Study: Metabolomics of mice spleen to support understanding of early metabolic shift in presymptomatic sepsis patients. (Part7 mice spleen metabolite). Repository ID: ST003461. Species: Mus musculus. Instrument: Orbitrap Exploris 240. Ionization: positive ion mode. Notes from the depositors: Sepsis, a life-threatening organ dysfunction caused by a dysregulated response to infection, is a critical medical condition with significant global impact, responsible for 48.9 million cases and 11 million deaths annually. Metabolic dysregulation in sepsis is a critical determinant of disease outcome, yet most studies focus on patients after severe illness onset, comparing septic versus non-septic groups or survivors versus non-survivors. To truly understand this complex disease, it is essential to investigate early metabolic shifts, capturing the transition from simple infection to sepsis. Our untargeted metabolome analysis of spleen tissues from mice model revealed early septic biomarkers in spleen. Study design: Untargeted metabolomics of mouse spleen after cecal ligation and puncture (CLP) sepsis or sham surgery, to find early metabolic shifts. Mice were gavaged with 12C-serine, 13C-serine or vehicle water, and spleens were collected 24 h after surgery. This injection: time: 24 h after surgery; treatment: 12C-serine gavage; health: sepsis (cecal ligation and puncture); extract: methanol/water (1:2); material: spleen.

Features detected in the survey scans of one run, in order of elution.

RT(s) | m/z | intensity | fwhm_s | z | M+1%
397 | 646.773 | 5.9e5 | 4 | 2 | 65
397 | 855.798 | 4.8e5 | 2 | - | -
397 | 68.925 | 3.6e5 | 3 | - | -
397 | 454.766 | 3.2e5 | 4 | - | -
398 | 316.223 | 2.0e6 | 3 | - | -
398 | 495.766 | 7.9e5 | 3 | 2 | 44
398 | 338.205 | 7.8e5 | 3 | - | -
398 | 774.730 | 7.5e5 | 4 | - | -
398 | 533.659 | 6.2e5 | 3 | - | -
398 | 399.260 | 5.6e5 | 5 | - | -
398 | 856.468 | 5.2e5 | 3 | - | -
398 | 783.449 | 4.9e5 | 3 | - | -
398 | 173.128 | 3.9e5 | 4 | - | -
398 | 781.729 | 3.2e5 | 3 | - | -
398 | 588.794 | 3.2e5 | 3 | - | -
398 | 407.229 | 2.9e5 | 3 | - | -
398 | 774.587 | 1.3e6 | 3 | - | -
398 | 774.444 | 1.0e6 | 3 | - | -
398 | 776.589 | 9.4e5 | 3 | - | -
398 | 774.300 | 8.0e5 | 3 | - | -
398 | 903.350 | 7.7e5 | 3 | - | -
398 | 905.686 | 6.7e5 | 3 | - | -
398 | 776.303 | 6.6e5 | 3 | - | -
398 | 397.748 | 6.4e5 | 3 | - | -
398 | 783.732 | 6.4e5 | 5 | - | -
398 | 679.515 | 6.1e5 | 3 | - | -
398 | 903.683 | 5.9e5 | 3 | - | -
398 | 903.183 | 5.5e5 | 3 | 3 | 136
398 | 792.024 | 5.3e5 | 2 | - | -
398 | 557.329 | 5.1e5 | 4 | - | -
398 | 791.739 | 4.8e5 | 5 | - | -
398 | 793.883 | 4.6e5 | 5 | - | -
398 | 781.873 | 4.5e5 | 4 | - | -
398 | 688.135 | 4.1e5 | 3 | - | -
398 | 677.890 | 3.6e5 | 3 | - | -
398 | 446.276 | 3.3e5 | 3 | - | -
398 | 911.515 | 3.1e5 | 3 | 3 | 132
398 | 791.596 | 2.9e5 | 3 | - | -
399 | 392.218 | 1.2e6 | 5 | 1 | 23
399 | 447.228 | 1.2e6 | 4 | 3 | 95
399 | 754.008 | 8.9e5 | 3 | - | -
399 | 776.733 | 8.1e5 | 3 | - | -
399 | 701.280 | 7.9e5 | 3 | 2 | 60
399 | 879.341 | 7.9e5 | 3 | - | -
399 | 336.138 | 7.5e5 | 3 | - | -
399 | 754.152 | 7.0e5 | 4 | - | -
399 | 681.328 | 6.7e5 | 4 | 2 | 72
399 | 791.881 | 6.6e5 | 3 | - | -
399 | 926.030 | 6.0e5 | 4 | - | -
399 | 668.874 | 5.3e5 | 3 | - | -
399 | 923.694 | 5.0e5 | 3 | - | -
399 | 753.864 | 4.8e5 | 3 | - | -
399 | 687.885 | 4.6e5 | 2 | 2 | 52
399 | 776.876 | 4.5e5 | 4 | - | -
399 | 547.098 | 4.5e5 | 3 | - | -
399 | 683.371 | 4.4e5 | 3 | 2 | 48
399 | 914.353 | 4.4e5 | 3 | - | -
399 | 74.483 | 4.3e5 | 3 | - | -
399 | 794.027 | 4.3e5 | 3 | - | -
399 | 887.674 | 4.2e5 | 3 | - | -
399 | 350.206 | 4.1e5 | 3 | - | -
399 | 923.528 | 3.9e5 | 3 | - | -
399 | 793.742 | 3.9e5 | 3 | - | -
399 | 905.519 | 3.9e5 | 3 | 3 | 180
399 | 906.020 | 3.7e5 | 4 | - | -
399 | 781.587 | 3.6e5 | 3 | - | -
399 | 913.855 | 3.1e5 | 3 | 3 | 155
399 | 683.120 | 3.1e5 | 3 | 2 | 102
399 | 74.538 | 3.0e5 | 3 | - | -
400 | 73.704 | 2.4e6 | 3 | - | -
400 | 225.121 | 2.3e6 | 4 | - | -
400 | 690.289 | 2.0e6 | 4 | 2 | 64
400 | 73.760 | 1.8e6 | 3 | - | -
400 | 631.844 | 1.7e6 | 3 | 2 | 45
400 | 631.594 | 1.3e6 | 3 | 2 | 88
400 | 382.245 | 1.2e6 | 3 | 1 | 22
400 | 841.790 | 1.1e6 | 3 | 3 | 121
400 | 277.118 | 9.1e5 | 3 | - | -
400 | 575.778 | 7.7e5 | 3 | - | -
400 | 171.113 | 6.9e5 | 5 | - | -
400 | 899.518 | 6.6e5 | 3 | - | -
400 | 879.507 | 6.3e5 | 3 | - | -
400 | 546.898 | 6.0e5 | 3 | - | -
400 | 689.786 | 5.9e5 | 4 | - | -
400 | 771.303 | 5.7e5 | 3 | - | -
400 | 753.721 | 5.4e5 | 3 | - | -
400 | 685.312 | 5.1e5 | 3 | 2 | 53
400 | 879.675 | 4.4e5 | 4 | - | -
400 | 783.589 | 4.2e5 | 3 | - | -
400 | 799.925 | 4.2e5 | 3 | - | -
400 | 682.304 | 4.1e5 | 3 | 2 | 55
400 | 643.375 | 3.8e5 | 3 | - | -
400 | 925.863 | 3.8e5 | 3 | 3 | 89
400 | 185.165 | 3.8e5 | 3 | - | -
400 | 698.848 | 3.7e5 | 4 | 2 | 79
400 | 521.782 | 3.5e5 | 3 | 2 | 66
400 | 659.757 | 3.5e5 | 5 | - | -
400 | 911.680 | 3.3e5 | 3 | 3 | 169
400 | 793.599 | 3.0e5 | 3 | - | -
400 | 879.842 | 2.9e5 | 4 | - | -
400 | 290.150 | 1.8e6 | 3 | - | -
400 | 240.096 | 1.3e6 | 2 | - | -
400 | 143.118 | 7.2e5 | 3 | - | -
400 | 375.203 | 6.1e5 | 5 | - | -
400 | 534.311 | 6.1e5 | 3 | - | -
400 | 510.328 | 5.6e5 | 3 | - | -
400 | 740.448 | 5.3e5 | 3 | 2 | 70
400 | 771.445 | 4.6e5 | 3 | - | -
400 | 899.851 | 3.6e5 | 4 | - | -
400 | 771.158 | 3.5e5 | 3 | - | -
400 | 605.363 | 3.2e5 | 2 | - | -
400 | 799.676 | 3.1e5 | 3 | - | -
401 | 689.107 | 2.7e6 | 3 | 2 | 81
401 | 718.615 | 1.4e6 | 3 | - | -
401 | 813.929 | 1.3e6 | 3 | - | -
401 | 689.859 | 1.3e6 | 3 | - | -
401 | 566.276 | 1.2e6 | 3 | 2 | 52
401 | 814.180 | 1.2e6 | 3 | - | -
401 | 918.473 | 1.2e6 | 3 | 3 | 155
401 | 956.816 | 1.0e6 | 3 | 3 | 174
401 | 814.431 | 6.3e5 | 3 | - | -
401 | 546.386 | 5.7e5 | 2 | - | -
401 | 679.866 | 5.1e5 | 4 | 2 | 45
401 | 544.094 | 4.6e5 | 3 | - | -
401 | 814.680 | 4.2e5 | 2 | - | -
401 | 544.295 | 3.9e5 | 3 | - | -
401 | 680.117 | 3.8e5 | 3 | - | -
401 | 589.352 | 3.5e5 | 2 | - | -
401 | 483.646 | 3.1e5 | 4 | 3 | 69
402 | 160.075 | 1.8e6 | 3 | - | -
402 | 437.218 | 1.3e6 | 3 | - | -
402 | 267.134 | 1.3e6 | 3 | - | -
402 | 185.128 | 1.0e6 | 3 | - | -
402 | 157.133 | 8.3e5 | 3 | - | -
402 | 710.905 | 6.1e5 | 2 | 2 | 93
402 | 812.432 | 5.0e5 | 3 | - | -
402 | 289.115 | 4.2e5 | 3 | - | -
402 | 646.329 | 4.1e5 | 3 | 2 | 57
402 | 159.091 | 3.9e5 | 3 | - | -
402 | 739.413 | 3.6e5 | 3 | 3 | 93
402 | 224.083 | 9.5e5 | 3 | - | -
402 | 366.202 | 6.8e5 | 3 | - | -
402 | 332.218 | 4.5e5 | 2 | - | -
402 | 554.811 | 3.4e5 | 5 | 2 | 60
402 | 267.180 | 3.3e5 | 5 | - | -
403 | 275.160 | 2.1e6 | 3 | - | -
403 | 664.105 | 1.2e6 | 3 | 2 | 41
403 | 419.209 | 8.7e5 | 3 | - | -
403 | 412.209 | 8.4e5 | 3 | - | -
403 | 285.121 | 4.4e5 | 5 | - | -
403 | 73.065 | 3.6e5 | 5 | - | -
403 | 884.803 | 2.9e5 | 3 | 3 | 179
403 | 768.423 | 2.8e5 | 3 | 3 | 106
404 | 237.123 | 1.1e6 | 3 | - | -
404 | 582.786 | 1.0e6 | 5 | 2 | 52
404 | 259.105 | 7.2e5 | 3 | - | -
404 | 275.113 | 7.2e5 | 6 | - | -
404 | 309.181 | 4.3e5 | 3 | - | -
404 | 229.154 | 3.7e5 | 3 | - | -
404 | 429.271 | 3.5e5 | 3 | - | -
404 | 393.755 | 3.1e5 | 3 | 2 | 43
404 | 407.265 | 1.6e6 | 3 | 1 | 23
404 | 318.181 | 1.0e6 | 3 | - | -
404 | 649.380 | 1.0e6 | 3 | 2 | 69
404 | 400.184 | 1.0e6 | 3 | 1 | 21
404 | 357.214 | 7.2e5 | 4 | 2 | 38
404 | 240.181 | 5.3e5 | 3 | - | -
404 | 453.282 | 5.3e5 | 3 | - | -
404 | 186.149 | 5.1e5 | 3 | - | -
404 | 713.422 | 4.5e5 | 3 | 1 | 41
404 | 578.338 | 4.0e5 | 3 | - | -
404 | 306.191 | 3.0e5 | 3 | - | -
405 | 243.170 | 2.5e6 | 3 | 1 | 13
405 | 490.246 | 1.5e6 | 3 | 2 | 55
405 | 283.126 | 6.2e5 | 3 | - | -
405 | 164.074 | 4.7e5 | 3 | - | -
405 | 206.154 | 4.5e5 | 3 | - | -
405 | 302.150 | 3.7e5 | 4 | - | -
405 | 492.318 | 3.5e5 | 3 | - | -
405 | 123.117 | 3.4e5 | 3 | - | -
405 | 277.121 | 3.4e5 | 2 | - | -
405 | 435.272 | 3.1e5 | 4 | - | -
406 | 251.139 | 2.6e6 | 3 | 1 | 14
406 | 490.290 | 1.3e6 | 3 | 2 | 57
406 | 273.121 | 8.1e5 | 3 | - | -
406 | 132.102 | 5.8e5 | 3 | - | -
406 | 340.259 | 5.6e5 | 3 | - | -
406 | 416.229 | 3.1e5 | 5 | - | -
406 | 528.790 | 1.5e6 | 3 | 2 | 58
406 | 331.650 | 9.6e5 | 3 | 2 | 35
406 | 309.144 | 6.0e5 | 3 | - | -
406 | 291.134 | 5.9e5 | 3 | - | -
406 | 206.084 | 5.2e5 | 3 | - | -
406 | 315.105 | 4.6e5 | 5 | - | -
406 | 319.106 | 4.5e5 | 5 | - | -
406 | 662.294 | 4.3e5 | 3 | 1 | 41
406 | 174.058 | 4.3e5 | 3 | - | -
406 | 362.208 | 3.9e5 | 5 | 1 | 19
406 | 158.081 | 3.5e5 | 3 | - | -
406 | 233.102 | 3.5e5 | 5 | - | -
